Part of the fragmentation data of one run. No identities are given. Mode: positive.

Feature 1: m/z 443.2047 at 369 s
-----
{133.0874, 16}
{142.9372, 14}
{177.1137, 12}
{252.9491, 12}
{277.0028, 11}
{306.0001, 14}
{307.2903, 11}
{320.0255, 12}
{331.2155, 14}
{336.0789, 13}
{355.0761, 11}
{363.3088, 63}
{364.3123, 17}
{375.2318, 13}
{387.1838, 11}
{405.1545, 13}
{425.1861, 11}
{428.1725, 16}
{433.7329, 13}
{437.1865, 18}
{441.1761, 12}
{443.2061, 100}
-----

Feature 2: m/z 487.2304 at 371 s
-----
{85.0658, 6}
{134.0829, 7}
{137.0974, 8}
{142.9365, 7}
{147.1189, 5}
{209.0416, 6}
{227.1303, 5}
{234.1680, 5}
{252.1261, 6}
{282.2308, 6}
{295.2378, 5}
{296.2995, 6}
{313.2752, 5}
{315.1774, 6}
{330.1904, 6}
{368.2779, 5}
{407.3057, 7}
{409.3379, 6}
{440.2686, 6}
{466.2043, 7}
{468.3395, 6}
{487.2300, 100}
-----

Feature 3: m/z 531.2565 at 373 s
-----
{108.0602, 13}
{183.0923, 12}
{189.0412, 11}
{189.0932, 10}
{191.0590, 10}
{219.1172, 10}
{233.0818, 10}
{234.1898, 11}
{245.0650, 12}
{245.2303, 11}
{363.2502, 10}
{371.2272, 10}
{378.2395, 10}
{413.2635, 18}
{414.2617, 11}
{427.2995, 15}
{445.2854, 10}
{451.2389, 11}
{451.2970, 18}
{528.8051, 10}
{529.3497, 22}
{531.2579, 100}
-----

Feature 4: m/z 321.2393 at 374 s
-----
{81.0337, 29}
{151.0943, 15}
{197.1464, 23}
{231.0464, 22}
{245.0685, 17}
{245.2213, 14}
{278.9093, 17}
{281.2022, 18}
{285.0893, 15}
{299.1524, 27}
{301.0188, 27}
{321.2407, 100}
-----

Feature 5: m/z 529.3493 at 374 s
-----
{121.0617, 47}
{125.1337, 48}
{149.1311, 52}
{165.0915, 100}
{177.1115, 47}
{227.1250, 52}
{228.1255, 52}
{236.1691, 52}
{245.1215, 52}
{269.1484, 71}
{275.1935, 48}
{281.0920, 56}
{317.1897, 63}
{323.2586, 52}
{329.2056, 47}
{363.2176, 47}
{387.1926, 47}
{387.2488, 61}
{413.2663, 76}
{498.4881, 48}
{527.2483, 50}
{527.3240, 94}
-----

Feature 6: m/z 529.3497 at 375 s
-----
{95.0833, 27}
{125.0981, 21}
{193.0547, 21}
{215.1238, 22}
{217.1469, 25}
{219.1293, 23}
{237.0605, 22}
{237.1096, 30}
{308.2310, 24}
{313.2827, 27}
{332.8675, 24}
{373.2333, 27}
{405.2638, 21}
{413.2700, 40}
{414.2766, 24}
{447.3055, 24}
{451.3806, 24}
{455.2747, 23}
{512.6239, 24}
{519.0012, 22}
{527.3345, 67}
{529.3489, 100}
-----

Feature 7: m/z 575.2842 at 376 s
-----
{96.0938, 8}
{105.0713, 7}
{123.0396, 8}
{209.1143, 7}
{209.1459, 8}
{239.0423, 7}
{249.0784, 7}
{261.1552, 7}
{265.1513, 6}
{403.2218, 7}
{412.2089, 8}
{415.2023, 8}
{419.2334, 7}
{455.3368, 13}
{456.3355, 9}
{522.2910, 8}
{542.3043, 11}
{555.1420, 7}
{572.2708, 9}
{573.2679, 20}
{573.3959, 13}
{575.2829, 100}
-----

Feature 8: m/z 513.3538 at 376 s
-----
{116.0595, 20}
{143.1060, 18}
{155.1092, 21}
{173.0981, 20}
{301.1467, 27}
{301.1847, 18}
{314.2033, 25}
{337.9443, 19}
{356.0797, 22}
{366.6795, 18}
{397.2725, 60}
{398.2767, 20}
{398.3102, 18}
{429.3206, 29}
{430.2448, 18}
{430.3215, 40}
{438.3416, 19}
{490.9536, 32}
{501.2174, 20}
{511.1911, 24}
{511.3440, 27}
{513.3552, 100}
-----

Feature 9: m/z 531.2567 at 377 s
-----
{89.0630, 13}
{97.1000, 10}
{153.0528, 11}
{176.1140, 10}
{187.1109, 10}
{245.1486, 15}
{257.1610, 14}
{277.1101, 10}
{303.1861, 11}
{323.2090, 11}
{376.9056, 10}
{398.2686, 10}
{413.2602, 18}
{423.1904, 11}
{441.8643, 13}
{451.3785, 21}
{452.3620, 11}
{470.3825, 13}
{529.2612, 10}
{529.2902, 16}
{529.3496, 40}
{531.2589, 100}
-----

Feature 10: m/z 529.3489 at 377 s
-----
{93.0304, 26}
{231.1407, 35}
{261.1523, 28}
{288.1241, 29}
{296.1261, 27}
{301.2706, 26}
{307.2149, 26}
{338.9890, 26}
{370.1930, 29}
{387.2531, 29}
{411.3056, 37}
{415.2232, 29}
{415.2806, 29}
{432.3092, 28}
{451.3719, 36}
{457.2971, 32}
{471.3093, 41}
{503.8477, 39}
{507.0041, 36}
{514.3124, 43}
{527.3257, 39}
{529.3509, 100}
-----

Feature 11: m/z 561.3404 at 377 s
-----
{99.0803, 49}
{151.0612, 49}
{175.0980, 45}
{188.0792, 48}
{193.1574, 48}
{199.1764, 45}
{217.1208, 45}
{225.1100, 51}
{229.1185, 70}
{243.1444, 44}
{259.1641, 42}
{261.1427, 48}
{275.1279, 45}
{275.2237, 41}
{345.2013, 52}
{347.1815, 48}
{359.2213, 46}
{361.1942, 42}
{377.7373, 48}
{501.3208, 49}
{559.3301, 45}
{561.3476, 100}
-----

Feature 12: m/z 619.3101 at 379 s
-----
{177.1088, 3}
{181.0476, 3}
{193.0380, 3}
{230.1331, 3}
{243.1239, 3}
{253.2000, 3}
{255.0698, 3}
{287.1514, 5}
{316.1478, 3}
{322.2568, 3}
{323.2299, 3}
{337.1430, 3}
{427.2346, 3}
{441.3069, 3}
{478.0053, 3}
{495.3166, 3}
{499.3629, 38}
{500.3629, 6}
{598.4424, 3}
{616.8419, 3}
{617.3767, 3}
{619.3094, 100}
-----

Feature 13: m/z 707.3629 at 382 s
-----
{135.1113, 4}
{139.1081, 4}
{250.9959, 5}
{259.0993, 4}
{309.0424, 4}
{327.1405, 4}
{384.2160, 3}
{391.2430, 4}
{395.1814, 4}
{416.2292, 4}
{433.1367, 4}
{435.1824, 3}
{495.2516, 3}
{543.3896, 5}
{576.2802, 3}
{586.4405, 4}
{587.4150, 21}
{588.4104, 7}
{690.4282, 3}
{705.3110, 4}
{705.4210, 6}
{707.3609, 100}
-----

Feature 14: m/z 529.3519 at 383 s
-----
{141.0644, 29}
{210.1579, 27}
{215.1236, 35}
{239.1037, 26}
{249.1630, 29}
{271.1350, 27}
{303.1611, 26}
{309.2385, 26}
{310.9252, 33}
{315.2135, 27}
{319.1788, 28}
{355.9479, 38}
{357.2039, 29}
{387.2405, 46}
{388.2237, 29}
{413.2626, 45}
{445.2017, 36}
{463.2947, 29}
{475.1792, 30}
{495.2960, 33}
{527.3296, 40}
{529.3473, 100}
-----

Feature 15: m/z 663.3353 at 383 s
-----
{121.0420, 5}
{124.0844, 4}
{160.0715, 4}
{161.1340, 4}
{233.1581, 5}
{298.2851, 4}
{367.2784, 4}
{387.1299, 4}
{419.1559, 5}
{449.2703, 6}
{499.3623, 4}
{543.3928, 21}
{544.3838, 7}
{554.6963, 5}
{583.4342, 4}
{584.4026, 4}
{617.9097, 4}
{635.4276, 4}
{661.3125, 4}
{661.3767, 4}
{661.4228, 4}
{663.3351, 100}
-----

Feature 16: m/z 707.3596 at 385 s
-----
{109.0959, 6}
{155.1416, 6}
{161.1038, 6}
{257.1735, 6}
{287.1511, 6}
{309.1373, 5}
{336.2625, 5}
{346.8064, 5}
{395.1852, 8}
{472.3146, 7}
{498.2883, 6}
{553.2437, 7}
{561.2919, 6}
{587.4178, 15}
{591.0511, 7}
{627.4731, 7}
{686.7136, 6}
{704.4641, 7}
{704.7521, 6}
{705.4223, 8}
{705.4670, 7}
{707.3640, 100}
-----

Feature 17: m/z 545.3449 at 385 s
-----
{133.0876, 19}
{148.0848, 20}
{189.1593, 21}
{219.1382, 17}
{247.1086, 20}
{271.1682, 19}
{292.1672, 19}
{304.2061, 20}
{327.2886, 19}
{333.2420, 19}
{343.2232, 18}
{372.2377, 18}
{387.2453, 26}
{419.1643, 19}
{427.1937, 18}
{429.2047, 19}
{444.2321, 23}
{485.2826, 21}
{489.3226, 20}
{529.3649, 21}
{543.3392, 32}
{545.3423, 100}
-----

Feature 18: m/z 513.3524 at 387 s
-----
{139.0777, 17}
{177.0877, 16}
{185.0135, 13}
{227.1380, 19}
{245.0686, 14}
{245.1310, 15}
{247.2432, 16}
{276.2286, 14}
{283.1761, 13}
{297.1032, 15}
{300.1178, 15}
{323.2545, 13}
{325.1987, 14}
{329.2442, 13}
{337.3297, 14}
{387.2046, 13}
{388.8954, 17}
{398.2825, 22}
{452.3148, 13}
{462.8924, 14}
{511.3482, 22}
{513.3553, 100}
-----

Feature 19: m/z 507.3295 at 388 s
-----
{123.1147, 10}
{139.0518, 11}
{185.1299, 15}
{199.1310, 11}
{207.0745, 11}
{271.2171, 14}
{290.1655, 11}
{297.2198, 12}
{333.1400, 13}
{356.2187, 14}
{374.8123, 11}
{375.1833, 11}
{382.1930, 10}
{392.3549, 10}
{404.3902, 11}
{430.3301, 13}
{452.7636, 11}
{456.3811, 10}
{474.4070, 13}
{496.5779, 10}
{505.2738, 14}
{507.3304, 100}
-----

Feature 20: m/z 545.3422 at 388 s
-----
{89.0590, 25}
{107.0854, 31}
{161.0531, 30}
{167.0985, 25}
{189.0414, 30}
{200.0849, 27}
{237.0758, 25}
{237.1126, 32}
{300.3005, 26}
{329.2141, 31}
{336.9602, 26}
{345.2355, 27}
{387.2605, 43}
{401.2367, 30}
{413.2081, 26}
{418.2552, 26}
{431.2739, 26}
{441.1521, 37}
{482.5748, 26}
{535.3102, 27}
{543.3269, 34}
{545.3491, 100}
-----

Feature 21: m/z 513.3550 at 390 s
-----
{99.1217, 18}
{133.0843, 29}
{155.0992, 16}
{167.1114, 15}
{177.1088, 20}
{183.0736, 17}
{196.1271, 18}
{271.2040, 17}
{294.6982, 14}
{300.1866, 13}
{347.2031, 14}
{354.3905, 16}
{426.7818, 17}
{456.3130, 14}
{460.9916, 14}
{480.3200, 14}
{492.2560, 14}
{497.3370, 14}
{502.0067, 15}
{508.9690, 14}
{511.3352, 18}
{513.3490, 100}
-----

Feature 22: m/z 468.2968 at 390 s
-----
{89.0593, 14}
{105.0753, 15}
{109.1000, 24}
{133.0838, 18}
{187.2358, 15}
{191.1528, 18}
{205.0819, 15}
{210.1118, 22}
{232.1313, 16}
{274.1042, 16}
{315.2101, 16}
{387.2983, 15}
{391.2156, 19}
{407.1742, 14}
{419.2250, 14}
{425.1938, 23}
{457.7477, 18}
{457.8031, 16}
{465.7542, 22}
{465.7959, 31}
{466.5280, 19}
{468.3009, 100}
-----

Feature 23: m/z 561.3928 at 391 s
-----
{135.0443, 7}
{152.1472, 8}
{193.1210, 10}
{209.1142, 9}
{251.1127, 7}
{259.1680, 8}
{260.1648, 9}
{267.1655, 7}
{273.0206, 8}
{277.1609, 8}
{311.1501, 7}
{345.2021, 8}
{361.2427, 8}
{362.1706, 8}
{389.1268, 8}
{429.2497, 8}
{513.3273, 7}
{517.0338, 9}
{547.2729, 7}
{559.3227, 19}
{559.3774, 9}
{561.3966, 100}
-----

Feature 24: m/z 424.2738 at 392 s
-----
{89.0650, 9}
{117.0936, 8}
{141.1283, 9}
{169.1202, 9}
{169.1927, 7}
{206.0841, 8}
{207.1461, 9}
{211.1349, 8}
{239.1531, 8}
{324.3514, 8}
{327.2018, 8}
{329.6740, 8}
{333.1848, 8}
{347.3218, 9}
{407.1961, 10}
{413.7790, 8}
{415.7379, 9}
{421.2621, 10}
{421.7691, 10}
{422.3051, 9}
{422.3501, 8}
{424.2709, 100}
-----

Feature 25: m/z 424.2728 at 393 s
-----
{89.0571, 13}
{98.1052, 14}
{113.1303, 23}
{145.0997, 19}
{162.0174, 11}
{174.9422, 16}
{228.1886, 11}
{239.1346, 14}
{263.2349, 14}
{267.1720, 19}
{298.1612, 19}
{304.2232, 12}
{324.3235, 12}
{343.0742, 16}
{365.1670, 14}
{385.1731, 11}
{387.1533, 16}
{398.2066, 11}
{407.1805, 17}
{407.3711, 13}
{422.2703, 16}
{424.2728, 100}
-----

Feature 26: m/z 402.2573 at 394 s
-----
{91.0756, 15}
{107.0710, 21}
{133.0843, 15}
{145.9742, 23}
{154.9356, 25}
{166.0883, 23}
{178.1359, 17}
{193.0767, 19}
{241.0787, 19}
{253.2157, 19}
{296.2968, 15}
{363.2101, 15}
{366.6984, 24}
{383.1785, 20}
{385.1759, 19}
{392.0550, 22}
{400.2023, 25}
{400.2399, 17}
{400.2798, 17}
{400.3156, 20}
{400.7421, 15}
{402.2592, 100}
-----

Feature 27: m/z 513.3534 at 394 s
-----
{128.1118, 12}
{133.0705, 14}
{163.0736, 14}
{173.1294, 12}
{174.9396, 14}
{177.1591, 14}
{195.1076, 12}
{205.0020, 12}
{324.1183, 15}
{327.2006, 26}
{332.2137, 12}
{344.2260, 14}
{348.2651, 14}
{397.2668, 28}
{398.2693, 16}
{399.2365, 11}
{415.2751, 11}
{453.2995, 12}
{455.3154, 12}
{483.9800, 12}
{511.3497, 17}
{513.3542, 100}
-----

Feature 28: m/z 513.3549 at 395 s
-----
{91.0567, 14}
{93.0706, 14}
{97.0273, 12}
{178.0962, 12}
{195.1078, 13}
{211.1090, 13}
{221.1267, 14}
{252.0858, 12}
{275.2017, 13}
{287.1982, 12}
{327.1937, 21}
{357.2231, 19}
{395.2558, 12}
{397.2679, 20}
{479.3475, 15}
{492.9812, 11}
{499.0397, 11}
{510.0842, 13}
{510.3136, 15}
{511.2092, 18}
{511.3422, 13}
{513.3543, 100}
-----

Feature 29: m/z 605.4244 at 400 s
-----
{107.0503, 16}
{117.1324, 16}
{133.0888, 23}
{182.9953, 19}
{187.1104, 22}
{206.0754, 22}
{227.0498, 16}
{261.1356, 22}
{275.1767, 23}
{279.1485, 19}
{301.2086, 14}
{313.2119, 14}
{326.9675, 14}
{451.2094, 19}
{469.2978, 15}
{477.2346, 15}
{477.3085, 20}
{483.2965, 19}
{497.3456, 14}
{548.0416, 29}
{557.3113, 19}
{605.4153, 100}
-----

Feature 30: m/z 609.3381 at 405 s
-----
{137.0955, 18}
{185.1299, 12}
{207.1748, 19}
{211.0886, 13}
{233.0698, 13}
{233.1580, 13}
{237.2260, 14}
{255.2256, 12}
{334.2203, 11}
{351.2468, 13}
{431.1952, 11}
{433.2902, 13}
{443.3255, 12}
{509.4075, 12}
{531.3865, 58}
{532.3912, 16}
{542.3365, 17}
{606.4095, 13}
{606.4683, 14}
{607.3217, 25}
{607.3862, 34}
{609.3452, 100}
-----

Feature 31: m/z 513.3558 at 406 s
-----
{131.0018, 7}
{230.1361, 10}
{249.1466, 19}
{263.1572, 8}
{293.1775, 12}
{311.1892, 13}
{312.1993, 9}
{329.1982, 7}
{330.2033, 7}
{348.2434, 23}
{348.7442, 20}
{349.2487, 11}
{350.2523, 8}
{357.2376, 7}
{385.2225, 7}
{397.2752, 14}
{399.2935, 26}
{411.2899, 9}
{413.3078, 8}
{457.3221, 10}
{511.3386, 11}
{513.3549, 100}
-----

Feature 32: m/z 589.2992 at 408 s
-----
{134.0856, 18}
{218.8993, 15}
{239.0977, 11}
{241.1003, 13}
{246.0795, 20}
{261.2419, 11}
{283.1323, 11}
{291.1093, 15}
{307.2491, 12}
{329.8874, 14}
{333.2453, 13}
{338.1492, 11}
{364.2580, 12}
{377.2683, 11}
{385.1770, 13}
{426.2882, 11}
{469.3525, 20}
{481.1277, 14}
{516.3729, 15}
{519.3549, 25}
{587.3815, 16}
{589.3010, 100}
-----

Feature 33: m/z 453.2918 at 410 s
-----
{85.1008, 12}
{89.0605, 22}
{133.0871, 20}
{134.9793, 13}
{171.0575, 13}
{171.0992, 13}
{177.1131, 16}
{188.1031, 13}
{225.8539, 15}
{257.1602, 13}
{276.1916, 11}
{293.2057, 13}
{315.2945, 15}
{325.3058, 11}
{333.1993, 18}
{353.1951, 11}
{392.2596, 11}
{433.2035, 13}
{444.3066, 13}
{450.7775, 20}
{451.2149, 18}
{453.2928, 100}
-----

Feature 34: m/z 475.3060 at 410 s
-----
{89.0326, 14}
{89.0560, 14}
{107.0729, 18}
{111.1163, 14}
{117.0894, 12}
{119.0758, 12}
{136.1386, 13}
{136.9787, 13}
{167.1111, 14}
{171.0810, 14}
{177.1122, 22}
{178.1702, 14}
{195.0656, 12}
{199.0914, 13}
{356.0152, 14}
{357.2036, 13}
{393.0212, 13}
{409.0524, 12}
{436.3460, 15}
{456.7804, 13}
{473.3188, 13}
{475.3072, 100}
-----

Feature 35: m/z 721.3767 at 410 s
-----
{95.0831, 6}
{271.1839, 6}
{293.1750, 6}
{313.0037, 7}
{321.1240, 6}
{325.2626, 6}
{362.2725, 9}
{385.1765, 7}
{439.3296, 6}
{457.2147, 6}
{461.2390, 6}
{557.3674, 6}
{583.0978, 6}
{601.4245, 14}
{602.4330, 9}
{622.4317, 6}
{630.9967, 8}
{641.4894, 6}
{681.0718, 7}
{719.4383, 7}
{719.4744, 7}
{721.3792, 100}
-----

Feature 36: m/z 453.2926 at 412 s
-----
{133.0844, 19}
{139.1129, 21}
{140.1200, 17}
{159.1231, 25}
{177.1142, 23}
{203.1473, 16}
{221.0615, 29}
{271.2533, 25}
{272.2743, 19}
{275.1142, 17}
{307.2388, 17}
{317.2004, 23}
{336.1857, 20}
{378.3058, 19}
{383.1787, 17}
{394.0372, 20}
{399.3092, 18}
{419.2375, 17}
{434.1904, 20}
{450.8123, 19}
{451.2184, 17}
{453.2931, 100}
-----

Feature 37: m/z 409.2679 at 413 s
-----
{85.1028, 19}
{155.0992, 10}
{187.0206, 13}
{235.2089, 12}
{242.9188, 13}
{257.1860, 22}
{271.2662, 14}
{293.1549, 22}
{317.1753, 14}
{326.2766, 20}
{340.2471, 9}
{345.2131, 20}
{348.1313, 10}
{365.2278, 12}
{373.3369, 19}
{378.3095, 11}
{400.4192, 16}
{406.7643, 22}
{407.1098, 13}
{407.2625, 18}
{409.2655, 100}
-----

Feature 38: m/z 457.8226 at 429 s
-----
{87.0445, 26}
{133.0869, 100}
{134.0900, 28}
{135.0997, 30}
{177.1118, 55}
{185.0430, 29}
{221.1443, 27}
{254.1412, 32}
{254.1671, 28}
{276.1619, 50}
{284.1865, 27}
{286.2064, 29}
{331.1699, 44}
{333.1860, 35}
{347.1285, 27}
{351.1986, 53}
{377.2039, 33}
{421.2397, 32}
{427.2999, 29}
{437.2343, 38}
{449.3122, 53}
{449.8148, 44}
-----

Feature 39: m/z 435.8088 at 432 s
-----
{85.0991, 55}
{89.0584, 60}
{107.0689, 58}
{129.0581, 64}
{133.0852, 100}
{134.0861, 68}
{151.1124, 57}
{175.9710, 70}
{210.1089, 53}
{212.0880, 79}
{241.1159, 68}
{255.1462, 64}
{259.1828, 64}
{286.2842, 55}
{328.9333, 70}
{329.0959, 64}
{329.1851, 70}
{333.1509, 53}
{390.2040, 62}
{418.3489, 77}
{421.3563, 62}
{427.2943, 66}
-----

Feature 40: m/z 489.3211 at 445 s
-----
{89.0588, 18}
{113.1324, 8}
{114.0621, 7}
{127.1534, 8}
{133.0874, 20}
{134.0948, 10}
{135.0883, 10}
{175.1135, 9}
{177.1132, 17}
{210.1142, 8}
{251.0812, 8}
{276.1523, 8}
{309.1896, 12}
{363.2250, 8}
{373.2332, 9}
{377.2228, 22}
{387.3532, 8}
{471.3259, 13}
{478.2796, 10}
{487.3315, 11}
{487.8124, 8}
{489.3206, 100}
-----

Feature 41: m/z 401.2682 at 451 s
-----
{86.1089, 10}
{89.0535, 12}
{144.0797, 15}
{175.1031, 7}
{177.1673, 16}
{188.1008, 15}
{215.0918, 7}
{221.1268, 9}
{239.1410, 14}
{261.0909, 11}
{289.1557, 9}
{292.2421, 12}
{299.2939, 9}
{327.1985, 9}
{332.2793, 9}
{375.9585, 7}
{382.3942, 8}
{383.3816, 9}
{398.7516, 26}
{399.2356, 10}
{399.2624, 11}
{401.2678, 100}
-----

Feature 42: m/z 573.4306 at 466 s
-----
{89.0609, 5}
{96.0879, 5}
{133.0820, 6}
{238.0826, 7}
{283.1759, 7}
{345.0838, 6}
{370.1885, 6}
{388.8637, 4}
{439.8647, 6}
{463.5565, 4}
{469.3586, 5}
{493.3385, 5}
{493.4006, 11}
{518.7787, 8}
{537.3348, 5}
{545.8345, 4}
{552.2319, 8}
{554.4243, 6}
{570.5104, 7}
{571.4018, 5}
{571.4689, 5}
{573.4344, 100}
-----

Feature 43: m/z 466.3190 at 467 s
-----
{81.0319, 5}
{99.0424, 5}
{115.1109, 13}
{135.1160, 6}
{173.1587, 6}
{193.1763, 6}
{242.2829, 5}
{273.1719, 11}
{299.2660, 6}
{329.1933, 7}
{356.2035, 6}
{384.3297, 6}
{385.3216, 5}
{389.2564, 6}
{406.3226, 6}
{449.3869, 7}
{450.3877, 5}
{458.4125, 6}
{461.3336, 5}
{466.3199, 100}
-----

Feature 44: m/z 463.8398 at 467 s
-----
{89.0593, 28}
{115.0767, 21}
{115.1098, 27}
{117.0893, 48}
{154.1335, 27}
{159.9682, 23}
{166.0934, 24}
{173.1530, 100}
{203.1074, 22}
{205.0448, 21}
{216.1325, 24}
{231.1977, 21}
{249.2039, 42}
{315.2772, 25}
{359.7566, 21}
{371.2390, 21}
{383.3088, 21}
{389.2446, 24}
{407.0455, 27}
{421.2335, 29}
{449.3798, 28}
{459.2913, 26}
-----

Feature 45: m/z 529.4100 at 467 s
-----
{109.0999, 7}
{123.0462, 6}
{139.1128, 8}
{143.0678, 7}
{159.1179, 7}
{175.1292, 7}
{177.1061, 8}
{201.0211, 7}
{285.2439, 10}
{317.9987, 6}
{339.0873, 6}
{343.3213, 6}
{353.1319, 10}
{361.3410, 7}
{409.3349, 7}
{449.3859, 24}
{489.3044, 7}
{494.2993, 7}
{513.1829, 6}
{527.3822, 7}
{527.8900, 6}
{529.4056, 100}
-----

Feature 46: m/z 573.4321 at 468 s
-----
{149.1407, 8}
{341.0263, 14}
{342.1857, 16}
{373.2292, 13}
{377.2180, 10}
{387.3962, 16}
{439.3259, 11}
{443.0278, 13}
{443.3716, 13}
{453.3638, 13}
{461.0728, 12}
{469.3498, 12}
{470.3556, 12}
{493.4231, 11}
{494.4196, 8}
{511.2538, 10}
{527.3411, 10}
{527.9952, 11}
{536.5824, 11}
{540.4968, 11}
{571.3787, 28}
{573.4340, 100}
-----

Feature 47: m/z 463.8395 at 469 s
-----
{115.0726, 45}
{115.1132, 38}
{116.1154, 53}
{117.0766, 43}
{149.1410, 58}
{173.1520, 51}
{191.0237, 55}
{226.9272, 32}
{230.1606, 36}
{239.1504, 45}
{249.2106, 40}
{268.1596, 36}
{301.1988, 58}
{342.2821, 34}
{354.1961, 38}
{365.2246, 62}
{369.2641, 38}
{383.3144, 100}
{407.3315, 57}
{443.2758, 51}
{449.3805, 53}
{460.1802, 43}
-----

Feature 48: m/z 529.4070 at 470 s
-----
{191.9027, 18}
{286.2778, 13}
{322.7972, 17}
{332.2250, 18}
{342.7686, 17}
{375.2138, 14}
{389.2609, 17}
{419.2052, 11}
{431.3199, 20}
{432.2758, 16}
{449.3892, 44}
{450.3980, 16}
{451.3795, 15}
{451.4218, 15}
{485.3573, 23}
{485.4144, 13}
{524.3690, 15}
{527.1086, 17}
{527.3854, 26}
{529.4005, 100}
-----

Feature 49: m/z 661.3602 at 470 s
-----
{117.0893, 9}
{175.1348, 7}
{221.1180, 9}
{239.0874, 11}
{242.8478, 11}
{249.1729, 12}
{251.1541, 12}
{265.1029, 10}
{283.1159, 10}
{287.1444, 7}
{311.2950, 10}
{345.0583, 9}
{444.8873, 14}
{517.3062, 9}
{541.4047, 14}
{542.4161, 10}
{557.2137, 9}
{581.3968, 19}
{582.7532, 10}
{592.4949, 9}
{658.4440, 9}
{661.3564, 100}
-----

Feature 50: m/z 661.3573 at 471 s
-----
{117.1023, 14}
{138.0555, 13}
{185.9736, 11}
{196.1187, 11}
{197.0653, 17}
{213.1043, 11}
{234.1809, 14}
{240.0965, 20}
{265.1026, 13}
{302.6726, 13}
{309.0916, 10}
{315.2137, 14}
{322.9042, 12}
{409.3109, 14}
{447.2859, 17}
{449.2322, 11}
{541.4086, 16}
{557.4011, 11}
{561.3575, 10}
{638.3627, 19}
{644.4957, 11}
{661.3533, 100}
-----

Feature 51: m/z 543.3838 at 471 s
-----
{99.0444, 20}
{117.0894, 14}
{191.1336, 17}
{245.1370, 19}
{253.2126, 16}
{254.2467, 15}
{255.2893, 20}
{282.2787, 24}
{300.2868, 34}
{301.2918, 16}
{423.3412, 17}
{424.8217, 15}
{461.3466, 21}
{466.4207, 14}
{475.4920, 16}
{483.3626, 15}
{485.2515, 14}
{525.3492, 21}
{540.5400, 71}
{541.5321, 28}
{541.6505, 20}
{543.3836, 100}
-----

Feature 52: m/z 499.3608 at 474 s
-----
{208.1134, 5}
{217.1352, 14}
{225.2323, 6}
{226.9481, 15}
{250.2553, 15}
{279.0392, 21}
{331.1947, 27}
{341.1958, 18}
{381.2672, 12}
{383.2880, 19}
{395.2914, 12}
{425.3188, 16}
{462.7724, 21}
{464.4104, 10}
{483.0521, 12}
{496.3610, 17}
{496.5605, 12}
{496.7291, 19}
{496.7824, 18}
{497.2726, 16}
{497.3374, 13}
{499.3615, 100}
-----

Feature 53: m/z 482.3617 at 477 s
-----
{81.0307, 40}
{115.0711, 28}
{115.1001, 29}
{115.1152, 27}
{116.1172, 27}
{117.0903, 100}
{118.0933, 53}
{137.1069, 25}
{173.1548, 76}
{173.1786, 28}
{175.1336, 21}
{175.1606, 25}
{176.1372, 34}
{184.1014, 23}
{214.1564, 26}
{233.1760, 64}
{249.2036, 23}
{251.1847, 23}
{369.2466, 28}
{405.3552, 24}
{429.2835, 25}
{480.8344, 28}
-----

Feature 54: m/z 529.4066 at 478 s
-----
{89.0645, 4}
{154.9303, 3}
{191.1139, 5}
{199.9464, 4}
{211.0188, 3}
{257.2558, 3}
{258.0230, 3}
{281.1815, 2}
{305.1508, 3}
{313.2784, 4}
{344.7650, 3}
{373.2094, 4}
{449.3790, 4}
{451.4035, 2}
{467.3234, 4}
{492.4142, 3}
{495.2465, 3}
{495.3288, 3}
{495.8272, 3}
{526.3802, 3}
{527.3605, 5}
{529.4050, 100}
-----

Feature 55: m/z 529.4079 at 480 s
-----
{81.0551, 10}
{163.9010, 10}
{173.1555, 9}
{184.8886, 9}
{242.8441, 8}
{265.2936, 8}
{271.2266, 13}
{283.2526, 10}
{342.7898, 7}
{447.7892, 9}
{449.3709, 9}
{489.2511, 8}
{495.3434, 17}
{495.8187, 9}
{495.8498, 14}
{499.3563, 12}
{501.3460, 11}
{510.5196, 11}
{526.3761, 9}
{526.4263, 7}
{527.3864, 11}
{529.4095, 100}
-----

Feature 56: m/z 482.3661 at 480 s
-----
{81.0300, 34}
{95.9259, 12}
{115.1115, 46}
{116.1151, 15}
{117.0915, 63}
{135.0835, 14}
{140.0774, 13}
{157.1245, 19}
{173.1521, 79}
{175.1313, 100}
{176.1358, 18}
{191.1636, 17}
{231.1877, 14}
{251.1843, 22}
{291.2123, 19}
{307.2535, 37}
{309.2278, 18}
{311.2376, 14}
{346.4016, 14}
{367.2856, 14}
{371.2392, 16}
{429.2920, 15}
-----

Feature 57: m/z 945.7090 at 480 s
-----
{115.1132, 80}
{116.0807, 29}
{117.0914, 34}
{119.0997, 32}
{135.1028, 30}
{173.1531, 100}
{174.1606, 28}
{202.1689, 29}
{231.1933, 75}
{233.1772, 39}
{233.2003, 28}
{249.2038, 51}
{276.1917, 29}
{289.2368, 66}
{290.2567, 27}
{297.0786, 27}
{405.3135, 33}
{463.3886, 28}
{698.4661, 27}
{899.9592, 29}
{943.9940, 43}
{945.6953, 34}
-----

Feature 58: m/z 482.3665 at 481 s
-----
{81.0302, 78}
{102.1001, 40}
{115.1105, 61}
{118.0937, 37}
{162.9086, 57}
{173.1565, 84}
{175.1307, 63}
{185.1328, 33}
{211.1757, 38}
{213.1104, 34}
{232.1923, 45}
{233.1522, 34}
{233.1783, 100}
{264.8663, 33}
{289.2365, 49}
{291.2558, 40}
{349.2660, 38}
{422.2648, 50}
{423.3253, 39}
{427.3022, 55}
{428.3059, 49}
{482.3623, 48}
-----

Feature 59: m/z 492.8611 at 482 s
-----
{115.1103, 48}
{117.0921, 56}
{173.1559, 100}
{174.1505, 25}
{177.1143, 41}
{214.1554, 67}
{215.1215, 33}
{222.1764, 30}
{286.2509, 34}
{301.0779, 31}
{342.7760, 45}
{387.2401, 38}
{427.7003, 27}
{453.2516, 41}
{484.3357, 27}
{490.7027, 23}
-----

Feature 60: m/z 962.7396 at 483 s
-----
{173.1549, 57}
{214.0126, 41}
{231.2132, 40}
{260.1587, 43}
{299.1218, 38}
{336.3431, 36}
{360.8535, 38}
{501.3294, 40}
{586.3740, 36}
{602.5711, 40}
{604.5777, 38}
{620.5894, 36}
{638.6086, 62}
{638.6509, 38}
{639.6392, 36}
{681.4740, 38}
{793.5378, 38}
{870.4321, 40}
{900.9954, 36}
{959.0112, 48}
{959.6547, 38}
{962.7402, 100}
-----

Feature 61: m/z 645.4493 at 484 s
-----
{171.0112, 17}
{189.1266, 18}
{231.1982, 24}
{232.1136, 25}
{337.2386, 24}
{363.7876, 21}
{429.3660, 14}
{487.3251, 12}
{505.8477, 12}
{515.3290, 18}
{574.7574, 13}
{574.9246, 7}
{581.3890, 15}
{610.0992, 12}
{626.3948, 18}
{642.4105, 13}
{643.3547, 10}
{643.4810, 31}
{643.5265, 15}
{643.9155, 10}
{645.4587, 100}
-----

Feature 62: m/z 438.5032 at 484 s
-----
{155.0995, 22}
{243.2826, 20}
{284.8208, 12}
{356.9375, 9}
{390.7792, 18}
{397.3654, 11}
{397.8339, 19}
{424.3997, 11}
{438.5039, 100}
-----

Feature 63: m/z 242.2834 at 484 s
-----
{99.0307, 19}
{242.2848, 100}
-----

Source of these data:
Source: Homo sapiens
Instrument: maXis
Preparation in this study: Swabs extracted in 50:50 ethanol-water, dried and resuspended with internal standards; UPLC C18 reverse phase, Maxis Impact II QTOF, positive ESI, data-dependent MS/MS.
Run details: material: skin swab, chest; time: Week 7; method: reverse phase C18, positive ESI, Maxis Impact II; clinical group: healthy
Data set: Lululemon clothes study
Keywords: clothes, beauty
